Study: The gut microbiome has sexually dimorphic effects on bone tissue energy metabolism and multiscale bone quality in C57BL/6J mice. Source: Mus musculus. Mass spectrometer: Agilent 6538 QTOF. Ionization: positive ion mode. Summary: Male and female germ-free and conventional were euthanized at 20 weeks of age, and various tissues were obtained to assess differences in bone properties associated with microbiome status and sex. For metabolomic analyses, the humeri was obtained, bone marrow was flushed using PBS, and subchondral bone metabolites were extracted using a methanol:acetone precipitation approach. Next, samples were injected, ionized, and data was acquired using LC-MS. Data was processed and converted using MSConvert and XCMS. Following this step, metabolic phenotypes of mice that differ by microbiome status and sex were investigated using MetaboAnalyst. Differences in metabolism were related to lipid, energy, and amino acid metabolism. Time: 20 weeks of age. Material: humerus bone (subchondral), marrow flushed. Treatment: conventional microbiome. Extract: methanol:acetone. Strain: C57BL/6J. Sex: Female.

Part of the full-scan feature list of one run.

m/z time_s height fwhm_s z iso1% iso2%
288.074 38 1.5e3 12 - - -
515.882 38 1.4e3 10 - - -
267.113 38 1.4e3 22 - - -
139.117 40 1.8e3 16 - - -
320.949 40 1.7e3 10 - - -
319.145 41 3.1e3 40 - - -
245.127 41 2.0e3 25 - - -
349.176 41 1.7e3 20 - - -
305.154 42 5.5e3 43 - - -
217.041 42 2.6e3 39 - - -
369.252 42 1.8e3 11 - - -
269.991 42 1.7e3 8 - - -
259.108 42 1.3e3 10 - - -
231.053 44 3.6e3 22 - - -
295.147 44 3.2e3 41 - - -
241.039 44 1.6e3 7 - - -
295.087 45 5.8e3 41 - - -
162.047 45 5.3e3 39 - - -
160.031 45 2.5e3 41 - - -
192.155 49 3.0e3 43 - - -
1008.770 149 5.2e3 11 - - -
114.088 179 5.6e3 8 - - -
194.161 180 5.9e3 18 - - -
104.360 185 5.8e3 15 - - -
1017.642 187 5.7e3 14 - - -
1033.613 187 5.5e3 10 - - -
104.420 194 4.9e3 19 - - -
245.133 195 5.7e3 37 - - -
104.410 195 5.5e3 11 - - -
105.150 195 4.9e3 18 - - -
120.078 196 5.9e3 29 - - -
547.840 200 5.8e3 12 - - -
609.244 204 4.9e3 8 - - -
259.909 209 5.9e3 25 - - -
362.924 209 5.4e3 18 - - -
371.159 209 5.0e3 11 - - -
378.897 211 4.7e3 10 - - -
305.154 211 4.4e3 14 - - -
122.923 213 6.1e3 16 - - -
217.097 213 4.8e3 8 - - -
